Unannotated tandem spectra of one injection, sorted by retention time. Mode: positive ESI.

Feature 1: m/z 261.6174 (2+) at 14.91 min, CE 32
57.0703: 43;
65.2791: 37;
65.2859: 27;
81.0699: 40;
87.7157: 26;
95.0855: 47;
107.0845: 32;
121.1015: 54;
135.0132: 100;
135.1175: 41;
139.0732: 30;
147.1178: 28;
149.5495: 39;
153.0243: 74;
173.0819: 34;
201.0435: 28;
202.8709: 30;
214.9276: 46;
220.8792: 43;
228.9380: 38;
229.1206: 30;
243.2095: 39;
246.9553: 31;
247.0514: 69;
256.0049: 86;
302.7719: 47;
312.0260: 35;
330.0426: 33

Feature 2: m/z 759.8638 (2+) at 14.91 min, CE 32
291.8040: 7;
303.8015: 5;
307.7998: 5;
308.8075: 4;
331.8032: 5;
377.8788: 4;
397.9038: 8;
405.8747: 12;
423.8806: 6;
435.9229: 11;
437.9148: 6;
439.9161: 32;
440.9154: 7;
453.9291: 12;
538.8708: 5;
584.9059: 9;
596.8995: 17;
597.8945: 8;
598.8912: 100;
599.8931: 30;
600.8909: 7;
612.8975: 7;
743.8690: 4;
757.8655: 23;
759.8706: 5;
918.8303: 4;
920.8367: 9

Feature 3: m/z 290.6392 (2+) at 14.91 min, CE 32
72.9366: 9;
86.0961: 35;
104.1074: 32;
106.0848: 9;
120.5192: 9;
121.1007: 18;
125.0001: 17;
129.5243: 28;
135.1170: 15;
148.5317: 51;
157.5368: 29;
181.0258: 13;
184.0733: 53;
190.8726: 11;
208.8837: 18;
218.8669: 51;
220.8820: 22;
233.1100: 12;
240.1001: 77;
249.1847: 15;
253.6227: 17;
259.1145: 9;
262.8252: 11;
281.6327: 31;
290.6390: 99;
341.1797: 100;
342.1805: 23;
477.1739: 11

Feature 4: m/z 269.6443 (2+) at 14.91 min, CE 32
57.0702: 6;
86.0959: 6;
95.0861: 5;
104.1074: 19;
112.9901: 10;
120.5192: 8;
129.5250: 18;
131.0014: 5;
138.5296: 5;
148.5321: 89;
149.0330: 10;
157.5375: 65;
164.5443: 12;
183.9120: 8;
184.0738: 23;
210.9339: 24;
223.9488: 5;
228.9449: 6;
240.0995: 6;
244.6263: 23;
245.1282: 6;
253.6313: 100;
254.1322: 20;
255.9708: 10;
262.6343: 12;
269.6438: 8;
285.1747: 8;
296.0564: 5

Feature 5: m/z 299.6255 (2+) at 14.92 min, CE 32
84.9599: 20;
86.0965: 26;
87.0449: 16;
104.1071: 27;
109.1028: 14;
125.0961: 24;
141.0912: 100;
167.1059: 17;
184.0735: 53;
200.8972: 17;
211.1341: 90;
216.8887: 24;
253.8465: 21;
255.8612: 43;
267.0225: 19;
270.8189: 15;
271.8612: 27;
283.0509: 27;
285.0262: 23;
285.8597: 22;
285.9254: 28;
377.6277: 17

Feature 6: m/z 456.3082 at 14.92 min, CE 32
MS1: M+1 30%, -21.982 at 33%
80.9485: 16;
153.9724: 9;
201.8659: 19;
202.8711: 17;
203.8818: 48;
208.8813: 13;
217.8628: 18;
218.8679: 20;
219.8774: 15;
220.8815: 14;
363.0160: 11;
393.8460: 11;
411.8561: 24;
423.9060: 14;
441.9044: 21;
456.3119: 100

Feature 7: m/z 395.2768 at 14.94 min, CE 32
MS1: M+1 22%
80.9477: 1;
395.2772: 100

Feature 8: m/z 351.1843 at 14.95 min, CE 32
56.9653: 6;
80.9473: 8;
84.9376: 13;
139.0159: 13;
201.8655: 9;
202.8735: 66;
203.8808: 13;
216.8896: 10;
218.8684: 75;
219.8736: 17;
220.8843: 66;
230.8674: 10;
234.9014: 7;
242.9084: 6;
258.8646: 10;
272.9822: 10;
274.9788: 14;
286.9305: 7;
304.9419: 62;
307.1936: 50;
319.2215: 22;
322.9559: 93;
323.9534: 9;
325.2038: 39;
333.1651: 9;
336.9355: 10;
340.9662: 8;
351.1843: 100

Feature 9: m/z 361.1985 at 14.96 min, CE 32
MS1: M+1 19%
113.9511: 1;
302.8044: 1;
329.2016: 1;
361.1964: 100

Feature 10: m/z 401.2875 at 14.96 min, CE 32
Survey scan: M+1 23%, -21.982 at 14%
80.9477: 1;
97.9952: 1;
151.8184: 1;
162.0284: 1;
381.3629: 1;
383.3312: 1;
401.2879: 100

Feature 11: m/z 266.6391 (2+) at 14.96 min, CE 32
69.0702: 9;
80.9485: 9;
83.0860: 8;
86.0967: 26;
95.0860: 11;
104.1071: 22;
106.9643: 15;
109.1009: 10;
112.9915: 18;
120.5201: 17;
125.0006: 18;
129.5243: 57;
138.5306: 14;
148.5322: 89;
157.5372: 76;
164.5464: 14;
166.5433: 9;
181.0269: 14;
184.0735: 57;
220.9554: 9;
238.9659: 9;
240.0988: 100;
241.1066: 10;
257.6339: 23;
266.6392: 82;
293.1791: 66;
311.1895: 73;
312.1980: 13

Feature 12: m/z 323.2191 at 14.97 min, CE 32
72.9370: 11;
80.9476: 5;
84.9374: 10;
90.9464: 2;
102.9476: 6;
131.9499: 3;
144.9936: 3;
163.0048: 3;
188.8572: 4;
190.8736: 20;
191.8792: 7;
202.8713: 4;
206.8667: 10;
207.8735: 6;
208.8838: 41;
209.8848: 4;
218.8667: 13;
220.8824: 8;
224.8785: 8;
226.8915: 3;
232.8809: 3;
236.8782: 4;
248.8756: 6;
252.8678: 3;
277.0954: 5;
290.9204: 5;
308.9336: 31;
323.2180: 100

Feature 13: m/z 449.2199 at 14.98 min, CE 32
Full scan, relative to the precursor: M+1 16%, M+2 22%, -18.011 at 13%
80.9475: 55;
283.1032: 37;
307.8075: 35;
411.1810: 53;
413.2015: 100;
429.1890: 57;
431.2117: 78

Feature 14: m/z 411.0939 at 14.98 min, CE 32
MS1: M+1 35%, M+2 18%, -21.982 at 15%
80.9480: 4;
84.0809: 3;
117.9187: 2;
193.8400: 2;
331.6563: 3;
411.0922: 100

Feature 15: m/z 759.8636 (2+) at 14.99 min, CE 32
291.8061: 6;
303.7996: 4;
307.8009: 5;
308.8047: 4;
377.8836: 4;
397.9031: 6;
405.8745: 11;
423.8855: 5;
435.9216: 10;
437.9191: 6;
439.9167: 30;
440.9135: 6;
453.9296: 10;
538.8713: 5;
584.9045: 9;
596.8953: 15;
597.8992: 9;
598.8908: 100;
599.8928: 29;
600.8920: 8;
612.8988: 6;
757.8671: 21;
759.8642: 5;
920.8347: 8

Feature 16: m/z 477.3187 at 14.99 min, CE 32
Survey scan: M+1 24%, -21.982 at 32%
53.0321: 3;
53.0376: 3;
80.9474: 2;
107.0496: 3;
176.9646: 1;
177.0011: 1;
449.2620: 2;
477.3193: 100

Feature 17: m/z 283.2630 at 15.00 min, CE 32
67.0544: 35;
69.0703: 59;
71.0499: 36;
71.0857: 68;
81.0704: 81;
83.0863: 72;
84.9601: 90;
85.1012: 31;
93.0714: 30;
95.0860: 100;
97.1013: 70;
109.1016: 68;
121.1026: 49;
123.1169: 35;
135.1176: 42;
214.2371: 28;
245.0393: 33;
251.1823: 43;
265.2514: 36;
269.1403: 49;
279.2441: 33

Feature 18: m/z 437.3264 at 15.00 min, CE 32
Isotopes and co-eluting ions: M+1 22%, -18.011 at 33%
80.9476: 100;
83.0858: 79;
95.0854: 60;
107.0868: 59;
133.1036: 69;
401.2957: 74

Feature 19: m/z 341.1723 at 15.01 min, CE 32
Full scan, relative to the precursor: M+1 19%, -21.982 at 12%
309.2069: 1;
341.1720: 100

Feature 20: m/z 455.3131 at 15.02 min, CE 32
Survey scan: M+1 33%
80.9474: 2;
81.0700: 1;
190.8744: 1;
203.8823: 3;
215.8770: 1;
217.8636: 1;
218.0549: 1;
308.9369: 1;
393.8563: 2;
411.8672: 2;
441.9186: 2;
455.3138: 100

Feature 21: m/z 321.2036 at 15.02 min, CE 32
58.9194: 15;
66.0529: 14;
95.0852: 17;
204.8744: 21;
206.8914: 30;
220.8729: 26;
222.8844: 36;
244.9040: 14;
289.1815: 27;
303.2298: 100;
306.9451: 42

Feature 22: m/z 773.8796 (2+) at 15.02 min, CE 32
290.7993: 6;
291.8053: 8;
307.7996: 7;
397.9010: 8;
405.8746: 11;
435.9212: 12;
437.9200: 8;
439.9149: 51;
440.9124: 7;
453.9273: 10;
584.9131: 19;
585.9056: 10;
594.8982: 8;
596.9034: 19;
598.8909: 100;
599.8912: 27;
600.8828: 10;
612.8988: 17;
743.8823: 11;
755.8716: 7;
757.8685: 36;
758.8732: 18;
759.8641: 7;
771.8613: 14;
916.8406: 27;
917.8467: 15;
918.8301: 9;
1075.8154: 7

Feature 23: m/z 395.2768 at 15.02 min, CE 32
70.0654: 1;
80.9478: 1;
218.8681: 1;
395.2773: 100

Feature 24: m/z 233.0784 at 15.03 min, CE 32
56.9653: 6;
57.0701: 4;
84.9598: 23;
99.0805: 11;
100.9905: 10;
127.0072: 5;
145.0175: 4;
155.0383: 29;
156.9911: 4;
171.0062: 5;
173.0486: 90;
183.0330: 9;
187.0017: 7;
189.0141: 11;
191.0585: 14;
201.0451: 100;
205.0115: 14;
219.0280: 22;
219.0646: 5;
233.0792: 17

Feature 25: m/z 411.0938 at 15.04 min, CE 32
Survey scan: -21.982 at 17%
80.9479: 7;
91.0548: 4;
108.9758: 3;
258.9192: 3;
335.1307: 3;
337.2062: 5;
357.2809: 13;
358.2800: 3;
407.1684: 4;
409.1743: 4;
411.0928: 100

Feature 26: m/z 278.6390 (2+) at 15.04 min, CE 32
56.9648: 5;
67.0543: 6;
81.0699: 7;
86.0964: 13;
93.0694: 5;
95.0855: 8;
104.1071: 27;
109.1008: 5;
112.9910: 14;
120.5188: 10;
124.9997: 5;
129.5244: 24;
131.0021: 4;
148.5323: 61;
149.0229: 21;
157.5375: 49;
164.5458: 7;
180.9562: 5;
184.0735: 33;
210.9684: 5;
240.0990: 28;
241.6208: 12;
269.6338: 23;
270.1342: 6;
278.6390: 100;
317.1787: 41;
318.1816: 6;
453.1684: 8

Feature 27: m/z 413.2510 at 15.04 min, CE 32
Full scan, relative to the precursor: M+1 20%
80.9487: 1;
91.0538: 1;
171.0067: 1;
189.0162: 1;
301.1408: 4;
302.7653: 1;
335.1281: 1;
337.1517: 1;
411.1801: 2;
413.2550: 100

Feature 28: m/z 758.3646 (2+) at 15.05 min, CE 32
291.8061: 7;
303.8069: 6;
307.8042: 6;
377.8776: 6;
397.9025: 6;
405.8710: 12;
423.8932: 6;
435.9198: 13;
437.9225: 12;
439.9137: 32;
440.9151: 8;
453.9294: 11;
536.8633: 6;
538.8661: 6;
584.9095: 8;
594.8993: 7;
596.8958: 51;
597.9030: 11;
598.8913: 100;
599.8923: 39;
600.8954: 9;
612.9059: 10;
613.9019: 7;
755.8718: 14;
772.8649: 6;
916.8526: 9;
917.8431: 16;
918.8354: 14

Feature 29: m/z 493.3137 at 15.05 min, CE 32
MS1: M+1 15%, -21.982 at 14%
111.0414: 1;
127.0362: 1;
155.0686: 1;
171.0628: 1;
184.0726: 1;
243.1207: 1;
381.1887: 1;
493.3135: 100

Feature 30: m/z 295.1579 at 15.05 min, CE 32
69.0698: 8;
72.9363: 9;
84.9590: 14;
95.0849: 9;
174.8996: 8;
180.8914: 11;
190.8742: 20;
195.8738: 10;
208.8827: 37;
226.8936: 8;
236.8780: 28;
248.9033: 11;
250.8937: 28;
254.8892: 18;
263.1331: 83;
266.8240: 29;
268.9029: 16;
277.2139: 19;
281.1430: 100;
295.1613: 16

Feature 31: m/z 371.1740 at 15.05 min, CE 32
311.2942: 100;
312.2975: 25

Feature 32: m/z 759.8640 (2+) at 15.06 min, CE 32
291.8065: 7;
303.8056: 5;
307.8009: 7;
377.8855: 4;
397.9013: 7;
405.8732: 11;
423.8864: 5;
435.9196: 11;
437.9222: 7;
439.9161: 26;
440.9121: 6;
453.9281: 11;
538.8719: 5;
556.8757: 4;
584.9031: 8;
596.8952: 17;
597.9003: 9;
598.8907: 100;
599.8915: 31;
600.8866: 6;
612.8976: 6;
757.8666: 21;
759.8693: 4;
920.8336: 10

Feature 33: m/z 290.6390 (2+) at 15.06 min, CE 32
56.9647: 4;
86.0962: 14;
91.0541: 5;
104.1070: 35;
111.5142: 4;
112.9910: 14;
120.5191: 14;
124.9998: 6;
129.5243: 17;
148.5322: 55;
157.5375: 35;
162.9467: 8;
180.9584: 6;
181.0261: 4;
184.0733: 36;
192.9579: 7;
210.9697: 6;
240.0999: 23;
252.0963: 4;
253.6206: 17;
254.1222: 5;
281.6344: 22;
282.1340: 6;
290.6389: 100;
296.0562: 5;
341.1789: 39;
342.1798: 8;
477.1708: 13

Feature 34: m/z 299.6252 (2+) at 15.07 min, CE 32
67.0545: 5;
79.0545: 6;
86.0964: 31;
91.0544: 5;
93.0704: 5;
95.0853: 5;
104.1070: 59;
105.0703: 5;
124.9999: 13;
131.0007: 5;
140.9842: 13;
141.0917: 6;
151.0057: 5;
157.0171: 9;
163.0112: 5;
167.0013: 6;
177.0214: 5;
181.0225: 7;
184.0735: 100;
185.0770: 6;
211.1332: 5;
240.0997: 25;
256.0093: 6;
258.1103: 6;
290.1216: 50;
290.6214: 10;
294.1104: 13;
314.0316: 5

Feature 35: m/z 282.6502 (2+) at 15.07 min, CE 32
55.0546: 8;
57.0702: 14;
69.0697: 14;
71.0852: 10;
79.0546: 8;
81.0699: 17;
83.0855: 13;
84.9602: 11;
86.0964: 9;
91.0544: 11;
95.0860: 23;
104.1070: 34;
109.1015: 15;
123.1170: 8;
135.1172: 11;
140.5441: 19;
149.5475: 32;
184.0735: 9;
240.1007: 17;
245.6322: 15;
250.1778: 100;
251.1285: 15;
251.1828: 15;
269.1429: 25;
280.0801: 29;
282.6529: 44;
300.0619: 14;
325.1958: 8

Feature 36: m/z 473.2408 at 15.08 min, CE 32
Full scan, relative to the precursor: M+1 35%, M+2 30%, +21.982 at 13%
80.9479: 100;
82.9430: 7;
123.1594: 7;
437.2623: 29

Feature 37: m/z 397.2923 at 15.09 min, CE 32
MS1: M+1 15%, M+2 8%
80.9479: 2;
91.0541: 1;
257.0504: 3;
279.0565: 1;
313.1112: 2;
341.1062: 1;
369.1756: 2;
387.1872: 2;
397.2923: 100

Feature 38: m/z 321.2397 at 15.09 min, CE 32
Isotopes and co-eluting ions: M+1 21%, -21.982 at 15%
80.9481: 1;
82.9116: 1;
204.8763: 1;
206.8898: 1;
222.8842: 2;
233.0701: 1;
289.1801: 2;
303.2304: 4;
306.9447: 2;
321.2427: 100

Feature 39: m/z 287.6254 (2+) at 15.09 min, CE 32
57.0703: 19;
70.0653: 12;
71.0855: 13;
72.0672: 8;
72.0765: 6;
85.1013: 10;
86.0963: 11;
88.0755: 47;
104.1070: 20;
106.0864: 100;
124.9999: 7;
140.9842: 5;
149.0592: 5;
184.0736: 39;
191.1074: 24;
205.1217: 17;
217.1223: 11;
220.8825: 6;
240.0986: 17;
245.1540: 6;
270.2802: 23;
278.1220: 17

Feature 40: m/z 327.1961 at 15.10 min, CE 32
80.9477: 15;
98.9842: 100;
109.0254: 11;
109.1004: 4;
121.1021: 4;
174.9927: 30;
298.9495: 6;
313.2053: 5

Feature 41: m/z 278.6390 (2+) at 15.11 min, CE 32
57.0702: 13;
67.0545: 18;
71.0857: 11;
81.0698: 33;
86.0966: 12;
93.0701: 10;
95.0851: 32;
104.1069: 26;
109.1015: 15;
112.9911: 11;
121.1016: 11;
123.1174: 16;
129.5246: 19;
141.1284: 14;
148.5320: 57;
149.0232: 96;
157.5374: 46;
183.1391: 15;
184.0732: 31;
207.5891: 12;
217.0018: 14;
235.0111: 16;
240.1012: 20;
247.0102: 12;
261.2224: 13;
269.6349: 25;
278.6389: 100;
317.1780: 35

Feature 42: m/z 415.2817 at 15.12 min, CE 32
91.0550: 15;
123.0240: 100;
143.9844: 8;
319.0728: 15

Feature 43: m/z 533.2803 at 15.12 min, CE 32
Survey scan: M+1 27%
80.9480: 1;
355.1878: 1;
356.1940: 1;
357.1936: 2;
433.1551: 11;
447.1671: 2;
477.2222: 1;
517.7803: 1;
533.2788: 100

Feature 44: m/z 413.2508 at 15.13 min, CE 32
80.9481: 1;
171.0059: 1;
189.0158: 1;
215.9963: 1;
301.1398: 6;
321.2147: 1;
395.2947: 2;
413.2549: 100

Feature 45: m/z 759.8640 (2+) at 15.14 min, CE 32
291.8063: 7;
303.8042: 5;
307.8021: 5;
331.7970: 4;
380.7383: 4;
397.9052: 5;
405.8733: 11;
423.8807: 5;
435.9221: 10;
437.9214: 5;
439.9151: 26;
440.9180: 6;
453.9284: 10;
538.8710: 5;
556.8787: 5;
584.9001: 9;
596.8963: 16;
597.8971: 8;
598.8907: 100;
599.8911: 30;
600.8895: 7;
612.8962: 5;
757.8655: 21;
920.8384: 11;
921.8304: 4

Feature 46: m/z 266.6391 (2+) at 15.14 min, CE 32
56.9653: 6;
69.0697: 4;
86.0965: 8;
104.1070: 22;
111.5142: 7;
112.9911: 20;
120.5194: 20;
129.5245: 21;
138.5300: 5;
148.5322: 100;
149.0332: 5;
157.5376: 66;
162.9464: 5;
164.5450: 7;
184.0737: 29;
192.9579: 5;
229.6187: 6;
240.0990: 13;
257.6336: 24;
258.1348: 5;
266.6393: 72;
293.1792: 12;
296.0567: 6;
311.1894: 8

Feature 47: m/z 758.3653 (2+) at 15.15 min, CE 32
291.8056: 9;
303.8060: 6;
307.8058: 8;
377.8795: 6;
397.9015: 7;
405.8731: 13;
406.8795: 6;
423.8874: 6;
435.9224: 12;
437.9200: 11;
439.9160: 30;
440.9138: 8;
453.9302: 15;
536.8593: 6;
538.8665: 6;
584.9086: 9;
594.8955: 5;
596.8953: 53;
597.9023: 13;
598.8917: 100;
599.8923: 38;
600.8889: 10;
612.8881: 8;
613.8995: 6;
755.8732: 12;
916.8453: 10;
917.8317: 15;
918.8453: 15

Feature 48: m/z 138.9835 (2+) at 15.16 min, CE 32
62.5050: 93;
70.3897: 100;
71.2327: 91;
257.8758: 93

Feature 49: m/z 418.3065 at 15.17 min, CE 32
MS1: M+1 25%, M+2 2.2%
90.0551: 21;
132.0769: 100;
418.3068: 39

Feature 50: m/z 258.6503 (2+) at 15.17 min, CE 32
80.9480: 15;
81.0699: 11;
82.9450: 11;
84.9597: 19;
95.0853: 10;
104.1067: 29;
109.1009: 10;
129.0177: 11;
140.5438: 12;
145.9681: 9;
148.1198: 11;
149.5489: 25;
182.0033: 9;
185.0296: 16;
197.0291: 13;
200.0138: 26;
201.0215: 8;
212.9448: 55;
215.0409: 68;
218.8698: 18;
227.0504: 12;
230.9561: 24;
231.0367: 8;
243.9383: 8;
244.9333: 10;
244.9964: 10;
245.0509: 100;
280.0766: 11

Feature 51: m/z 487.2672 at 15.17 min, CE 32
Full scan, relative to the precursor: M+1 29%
80.9481: 3;
86.8957: 3;
88.0572: 3;
288.2801: 3;
469.2356: 6;
487.2638: 100

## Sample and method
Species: Homo sapiens
Instrument: Thermo Q Exactive HF-X Orbitrap
Run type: standard
Material: NIST SRM 1950 blood plasma
Sample: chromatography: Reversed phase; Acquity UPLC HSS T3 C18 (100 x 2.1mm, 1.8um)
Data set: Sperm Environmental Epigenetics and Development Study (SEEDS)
